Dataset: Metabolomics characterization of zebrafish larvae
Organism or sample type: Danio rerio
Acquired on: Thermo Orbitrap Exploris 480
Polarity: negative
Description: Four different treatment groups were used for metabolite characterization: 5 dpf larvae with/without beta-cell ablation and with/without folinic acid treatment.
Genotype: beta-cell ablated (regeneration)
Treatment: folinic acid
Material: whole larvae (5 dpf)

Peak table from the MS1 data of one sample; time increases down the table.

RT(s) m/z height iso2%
145 144.046 3.6e5 -
145 503.208 2.3e5 -
145 380.033 1.3e5 -
145 178.051 1.2e5 -
145 253.075 9.3e4 -
145 147.019 7.6e4 -
145 301.024 6.7e4 -
146 127.001 5.7e5 -
146 308.154 5.0e5 -
146 318.022 3.4e5 -
146 150.002 2.2e5 -
146 354.059 1.2e5 -
146 830.497 1.2e5 -
146 156.987 1.2e5 -
146 561.379 1.1e5 -
146 240.045 8.4e4 -
146 771.518 8.4e4 -
146 223.077 8.3e4 -
146 795.518 8.0e4 -
146 179.038 7.9e4 -
146 444.081 7.6e4 -
146 489.192 7.2e4 -
147 375.202 5.3e5 -
147 154.991 3.2e5 -
147 146.025 3.0e5 -
147 135.895 2.5e5 -
147 393.312 2.3e5 -
147 425.182 1.5e5 -
147 422.076 1.3e5 -
147 396.276 1.2e5 -
147 387.203 1.2e5 -
147 395.328 1.1e5 -
147 137.892 1.0e5 -
147 201.113 1.0e5 -
147 132.900 9.5e4 -
147 370.260 9.1e4 -
147 174.982 6.8e4 -
147 639.412 6.0e4 -
148 327.959 8.8e4 -
148 315.099 7.2e4 -
148 254.096 6.2e4 -
148 311.071 4.4e5 -
148 281.060 2.2e5 -
148 395.207 9.6e4 -
148 129.092 7.5e4 -
149 214.029 6.8e5 -
149 498.289 3.8e5 -
149 362.164 2.5e5 -
149 250.959 1.8e5 -
149 270.207 1.4e5 -
149 281.096 1.2e5 -
149 134.865 8.0e4 -
150 152.033 6.5e5 67
150 152.030 4.9e5 -
150 92.051 2.2e5 -
150 407.274 2.2e5 -
150 255.081 2.1e5 -
150 118.043 2.0e5 -
150 211.055 2.0e5 -
150 780.482 1.8e5 -
150 433.289 1.7e5 -
150 505.187 1.7e5 -
150 357.222 1.1e5 -
150 100.961 8.6e4 -
150 394.316 8.4e4 -
150 521.218 8.3e4 -
150 198.034 7.6e4 -
150 89.611 7.4e4 -
150 363.202 7.1e4 -
150 135.012 6.9e4 -
150 409.236 6.6e4 -
150 519.203 6.1e4 -
150 363.991 3.7e5 -
150 215.165 2.6e5 -
150 272.060 1.9e5 -
150 343.213 1.0e5 -
150 284.035 9.5e4 -
150 770.627 8.3e4 -
151 211.098 3.9e5 -
151 302.070 3.9e5 -
151 772.633 3.5e5 -
151 435.305 3.1e5 -
151 173.118 3.0e5 -
151 309.102 2.8e5 -
151 271.191 2.7e5 -
151 364.180 2.6e5 -
151 194.906 2.5e5 -
151 168.103 2.4e5 -
151 771.629 2.4e5 -
151 360.149 1.9e5 -
151 790.503 1.5e5 -
151 373.187 1.3e5 -
151 405.178 1.2e5 -
151 230.983 1.2e5 -
151 317.161 1.2e5 -
151 152.002 9.9e4 -
151 288.128 9.1e4 -
151 533.300 9.1e4 -
151 425.167 8.9e4 -
151 287.223 8.4e4 -
151 236.953 8.1e4 -
151 185.082 8.1e4 -
151 149.061 7.3e4 -
151 278.143 6.9e4 -
151 283.155 6.6e4 -
151 216.854 6.3e4 -
151 398.149 5.9e4 -
152 96.960 9.5e4 -
153 85.004 6.1e5 -
153 239.966 1.1e5 -
153 267.081 8.1e4 -
153 307.990 7.5e4 -
153 259.155 7.5e4 -
153 253.075 7.3e4 -
154 292.122 5.8e5 -
154 356.074 3.6e5 -
154 820.513 3.1e5 23
154 809.516 2.6e5 -
154 372.276 2.1e5 -
154 97.948 1.8e5 -
154 510.068 1.7e5 -
154 291.110 1.5e5 -
154 266.087 1.4e5 -
154 400.921 1.2e5 -
154 322.978 1.2e5 -
154 297.280 1.1e5 -
154 163.076 1.0e5 -
154 368.175 9.7e4 -
154 306.102 9.5e4 -
154 95.057 8.9e4 -
154 98.059 8.6e4 -
154 126.905 7.6e4 -
154 271.119 6.6e4 -
154 313.148 6.5e4 -
154 216.023 6.0e4 -
154 294.138 5.4e5 -
154 258.992 3.6e5 -
154 120.057 2.5e5 -
154 269.082 2.1e5 -
154 221.039 1.3e5 -
154 136.991 1.3e5 -
154 338.128 1.3e5 -
154 334.133 1.3e5 -
154 298.214 1.1e5 -
154 253.026 9.8e4 -
154 404.175 6.7e4 -
154 256.192 6.3e4 -
155 309.171 5.1e5 -
155 122.976 3.5e5 -
155 452.087 1.4e5 -
155 160.935 1.0e5 -
155 144.923 6.6e4 -
156 215.020 4.9e5 -
156 869.517 3.8e5 -
156 475.091 3.5e5 -
156 337.035 3.4e5 -
156 273.008 3.2e5 -
156 397.187 2.6e5 -
156 340.286 2.1e5 -
156 209.045 2.0e5 -
156 396.061 1.8e5 -
156 273.065 1.6e5 -
156 158.939 1.4e5 -
156 161.489 1.3e5 -
156 545.279 1.1e5 -
156 317.091 9.4e4 -
156 283.013 7.9e4 -
156 361.118 7.6e4 -
156 236.105 7.5e4 -
156 323.271 7.0e4 -
156 288.091 6.9e4 -
156 297.047 6.8e4 -
156 230.140 6.5e4 -
156 412.201 6.4e4 -
156 269.103 6.2e4 -
156 352.180 6.1e4 -
157 117.019 7.0e5 -
157 313.079 3.8e5 -
157 202.546 2.7e5 -
157 201.150 1.9e5 -
157 115.076 1.7e5 -
157 418.045 1.1e5 -
157 359.171 1.0e5 -
157 218.013 1.0e5 -
157 398.291 1.0e5 -
157 364.144 8.8e4 -
157 286.935 7.6e4 -
157 304.117 6.4e4 -
157 373.279 6.3e4 -
157 194.013 6.1e4 -
157 201.023 6.0e4 -
157 179.035 5.2e5 -
157 454.103 3.0e5 -
157 446.096 2.4e5 -
157 213.113 2.4e5 -
157 98.172 1.2e5 -
157 216.944 9.1e4 -
157 831.502 6.8e4 -
157 216.830 6.8e4 -
158 123.902 4.5e5 -
158 71.014 2.4e5 -
158 125.900 2.0e5 -
158 214.833 1.8e5 -
158 159.030 1.5e5 -
158 116.934 1.2e5 -
158 222.023 1.2e5 -
158 312.987 1.1e5 -
158 132.868 1.0e5 -
158 164.047 9.7e4 -
158 127.897 9.4e4 -
158 896.538 7.4e4 -
158 223.798 6.4e4 -
158 384.149 6.3e4 -
159 85.004 6.4e5 -
159 161.009 5.1e5 -
159 257.176 4.2e5 -
159 227.129 3.4e5 -
159 289.002 3.0e5 -
159 278.107 2.1e5 -
159 303.018 2.0e5 -
159 338.164 1.9e5 -
159 280.122 1.8e5 -
159 350.164 1.7e5 -
159 212.835 1.4e5 -
159 314.079 8.9e4 -
159 198.934 7.0e4 -
159 867.540 6.4e4 -
159 561.156 6.4e4 -
159 414.080 6.1e4 -
159 385.065 3.5e5 -
159 178.815 3.1e5 -
159 258.782 2.2e5 -
159 126.031 2.0e5 -
159 252.091 1.9e5 -
159 176.817 1.7e5 -
159 180.813 1.3e5 -
159 358.133 9.1e4 -
159 245.139 7.8e4 -
159 188.065 6.8e4 -
160 170.057 2.9e5 -
160 200.002 2.9e5 -
160 287.198 2.7e5 -
160 231.992 1.6e5 -
160 206.034 7.4e4 -
161 375.112 3.6e5 -
161 311.698 2.5e5 -
161 313.696 2.5e5 -
161 290.197 1.5e5 -
161 260.780 1.2e5 -
161 427.097 1.1e5 -
161 427.176 6.9e4 -
161 225.008 4.7e5 -
161 301.683 4.6e5 -
161 181.842 4.6e5 -
161 179.844 4.2e5 -
161 859.532 3.6e5 -
161 222.017 2.8e5 -
161 305.679 2.8e5 -
161 226.761 2.6e5 -
161 315.181 2.3e5 -
161 391.285 2.0e5 -
161 333.192 2.0e5 -
161 176.850 2.0e5 -
161 98.172 1.9e5 -
161 260.936 1.8e5 -
161 196.998 1.7e5 -
161 258.938 1.7e5 -
161 348.148 1.5e5 -
161 431.229 1.5e5 -
161 251.981 1.4e5 -
161 454.328 1.4e5 -
161 229.108 1.3e5 -
161 249.983 1.2e5 -
161 290.143 1.2e5 -
161 182.840 1.2e5 -
161 429.095 1.2e5 -
161 256.784 1.1e5 -
161 402.161 1.0e5 -
161 309.700 1.0e5 -
161 315.694 9.8e4 -
161 98.283 8.8e4 -
161 217.058 8.2e4 -
161 226.007 7.7e4 -
161 187.061 6.3e4 -
162 303.681 5.1e5 -
162 159.103 3.3e5 -
162 747.519 3.3e5 -
162 325.083 2.1e5 -
162 393.007 1.7e5 -
162 92.727 1.4e5 -
162 871.531 1.1e5 -
162 225.017 1.0e5 -
162 384.185 9.3e4 -
162 367.178 7.0e4 -
162 336.128 6.6e4 -
162 277.156 6.5e4 -
163 114.936 2.3e5 -
163 202.066 6.0e4 -
163 300.939 7.1e5 -
163 298.941 7.0e5 -
163 173.118 7.0e5 -
163 326.270 6.8e5 -
163 264.935 6.6e5 79
163 220.767 6.0e5 -
163 171.848 5.7e5 -
163 167.035 5.4e5 -
163 157.087 5.1e5 -
163 336.149 4.7e5 -
163 298.959 4.7e5 -
163 216.981 4.4e5 -
163 296.962 3.4e5 -
163 226.021 3.3e5 -
163 401.161 3.2e5 -
163 787.652 2.8e5 -
163 334.133 2.3e5 -
163 507.203 2.3e5 -
163 238.018 2.0e5 -
163 411.114 2.0e5 -
163 201.040 1.8e5 -
163 299.186 1.7e5 -
163 409.117 1.7e5 -
163 167.028 1.5e5 -
163 309.101 1.4e5 -
163 264.918 1.4e5 -
163 240.554 1.3e5 -
163 243.124 1.2e5 -
163 282.965 1.2e5 -
163 269.139 1.2e5 -
163 262.920 1.1e5 -
163 285.134 1.0e5 -
163 313.050 1.0e5 -
163 213.026 9.7e4 -
163 270.117 9.3e4 -
163 123.045 9.2e4 -
163 280.967 9.1e4 -
163 138.050 8.4e4 -
163 165.056 8.2e4 -
163 342.059 8.0e4 -
163 327.175 8.0e4 -
163 312.956 7.3e4 -
163 384.102 6.4e4 -
163 774.536 6.3e4 -
164 195.539 5.8e5 -
164 184.001 5.0e5 -
164 310.097 3.5e5 -
164 183.502 2.9e5 -
164 519.203 2.3e5 -
164 165.019 2.2e5 -
164 387.145 2.0e5 -
164 187.134 2.0e5 -
164 786.649 1.9e5 -
164 519.260 1.9e5 -
164 397.114 1.7e5 -
164 392.084 1.5e5 -
164 301.166 1.3e5 -
164 368.011 1.2e5 -
164 167.020 1.1e5 -
164 322.133 1.1e5 -
164 292.094 9.4e4 -
164 225.113 7.4e4 -
164 174.086 7.1e4 -
164 240.161 7.0e4 -
164 384.061 6.4e4 -
164 345.155 6.0e4 -
164 196.536 6.0e4 -
165 117.092 2.1e5 -
165 189.077 1.9e5 -
165 347.207 8.2e4 -
166 199.098 5.9e5 -
166 229.145 5.7e5 -
166 79.030 3.9e5 -
166 140.986 3.3e5 -
166 186.067 2.3e5 -
166 255.124 2.2e5 -
166 127.004 2.1e5 -
166 327.274 1.8e5 -
166 247.003 1.3e5 -
166 200.031 9.8e4 -
166 172.528 9.6e4 -
166 155.108 8.2e4 -
166 269.049 7.4e4 -
166 149.994 7.2e4 -
166 332.117 6.7e4 -
167 142.981 5.2e5 -
167 183.103 4.1e5 -
167 275.150 2.4e5 -
167 265.110 2.0e5 -
167 211.134 1.8e5 -
167 311.071 1.2e5 -
167 267.748 1.1e5 -
167 188.002 1.0e5 -
167 153.086 1.0e5 -
167 316.991 9.3e4 -
167 197.082 8.6e4 -
167 379.252 8.2e4 -
167 310.133 7.9e4 -
167 216.124 7.7e4 -
167 331.140 6.4e4 -
167 405.249 6.2e4 -
167 204.067 3.4e5 -
